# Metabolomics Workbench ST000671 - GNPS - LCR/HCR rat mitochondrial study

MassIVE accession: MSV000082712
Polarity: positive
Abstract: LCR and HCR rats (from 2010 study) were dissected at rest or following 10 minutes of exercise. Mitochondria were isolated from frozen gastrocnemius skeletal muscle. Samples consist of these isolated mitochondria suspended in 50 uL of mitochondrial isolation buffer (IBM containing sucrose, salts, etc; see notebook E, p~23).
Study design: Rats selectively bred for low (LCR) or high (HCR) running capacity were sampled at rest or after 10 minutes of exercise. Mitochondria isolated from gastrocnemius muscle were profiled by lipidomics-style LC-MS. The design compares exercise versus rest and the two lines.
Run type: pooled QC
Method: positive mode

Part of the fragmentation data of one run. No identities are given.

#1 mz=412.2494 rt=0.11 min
100.1122 17
412.2483 100

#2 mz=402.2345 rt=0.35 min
136.9388 49
137.9398 8
138.9369 100
139.9443 47
156.0412 39
219.9393 16
220.9441 68
221.9481 48
237.9191 6
300.9409 25
303.9481 72
319.9102 58
319.9240 48

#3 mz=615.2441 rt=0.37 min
136.9467 12
138.9350 28
218.9474 43
220.9429 23
234.9174 43
236.9127 46
316.9245 12
318.9203 32
320.9107 20
334.8788 34
336.9070 18
416.9047 38
516.8659 100
615.2391 16

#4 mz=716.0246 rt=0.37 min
112.8965 25
136.9354 14
242.0043 74
308.8568 84
361.9350 68
437.9809 100
617.8357 45

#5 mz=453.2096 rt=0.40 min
114.8923 3
354.9651 17
354.9818 8
355.0551 6
453.2068 100

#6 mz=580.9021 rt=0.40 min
112.8941 7
136.9399 24
138.9412 26
218.9443 10
286.8011 10
308.8538 14
310.8537 10
316.9263 21
318.9207 28
384.7740 8
416.8852 8
480.9308 13
482.9354 39
580.9017 100

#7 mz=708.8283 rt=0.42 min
136.9445 4
218.9503 7
234.9167 17
234.9232 12
316.9161 27
332.8973 30
414.8825 52
512.8816 10
512.9023 3
528.8519 7
610.8530 100
708.8364 51

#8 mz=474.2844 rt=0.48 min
88.1125 25
474.2880 100

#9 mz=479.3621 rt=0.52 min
102.1294 25
102.1382 4
103.1322 14
176.8774 9
419.1991 18
479.3572 100

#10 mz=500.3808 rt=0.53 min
114.0716 2
175.1388 4
233.1736 7
387.1833 10
418.2432 6
429.3379 10
465.3410 10
465.3669 35
483.3458 41
500.3838 100

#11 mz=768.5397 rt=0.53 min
376.2609 100
393.2874 56
751.5140 11
768.5388 21

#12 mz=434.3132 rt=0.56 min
59.0663 2
119.0874 3
120.0888 4
135.0796 1
136.0871 1
389.1909 4
417.2277 26
434.3130 100

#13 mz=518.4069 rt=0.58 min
104.1089 11
143.1199 14
143.1535 100
518.4131 50

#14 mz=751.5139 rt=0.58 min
302.1836 2
375.0587 1
376.2595 100
437.1926 10
751.5080 38

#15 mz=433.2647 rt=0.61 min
107.0863 2
108.0883 3
119.0880 21
120.0860 14
135.0797 7
136.0865 6
148.0650 5
281.1412 2
388.1671 2
415.1948 2
416.2158 100

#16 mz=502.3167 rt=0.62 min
88.0749 2
88.0790 6
88.1133 18
103.0421 1
119.0874 9
415.2114 24
502.3111 100

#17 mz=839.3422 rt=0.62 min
88.1125 4
425.1344 12
425.1523 4
453.1651 67
463.3646 100
464.3505 8
464.3687 37
839.3365 44

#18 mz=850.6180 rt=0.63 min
376.2576 17
475.3648 100
790.4387 5
850.6170 30

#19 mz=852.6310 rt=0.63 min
102.1283 5
437.2004 5
438.1985 8
475.3499 3
475.3745 13
475.8413 1
476.3711 20
477.3780 100
852.6255 31

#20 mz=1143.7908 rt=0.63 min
376.2585 52
393.2861 100
751.5148 31
768.5353 83
1143.7950 21

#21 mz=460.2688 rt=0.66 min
107.0879 1
119.0843 17
135.0835 8
415.2076 23
415.2246 20
460.2682 100

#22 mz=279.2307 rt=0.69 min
54.9896 1
55.0336 1
98.9765 100
149.0232 15
158.9968 44
159.0329 56
201.0492 15
219.0531 27
219.0908 27

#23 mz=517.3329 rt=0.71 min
100.1133 3
102.1258 3
102.1342 5
336.8935 3
418.2320 7
517.3340 100

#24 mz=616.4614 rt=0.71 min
557.1573 36
557.1727 8
599.4442 13
616.4588 100

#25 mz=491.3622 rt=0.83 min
59.0629 11
290.1986 15
374.2426 21
392.2330 4
392.2538 64
491.3601 100

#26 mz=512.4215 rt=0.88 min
327.2011 27
434.1637 6
495.3855 7
512.4182 100

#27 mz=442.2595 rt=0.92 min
100.1098 11
100.1197 4
442.2536 100

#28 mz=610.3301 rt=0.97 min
100.1130 3
281.0442 12
511.2048 4
511.2307 31
610.3282 100

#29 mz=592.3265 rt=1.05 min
100.1180 100

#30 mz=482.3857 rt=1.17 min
104.1086 14
124.9986 16
184.0724 100
464.3162 31
482.3821 62
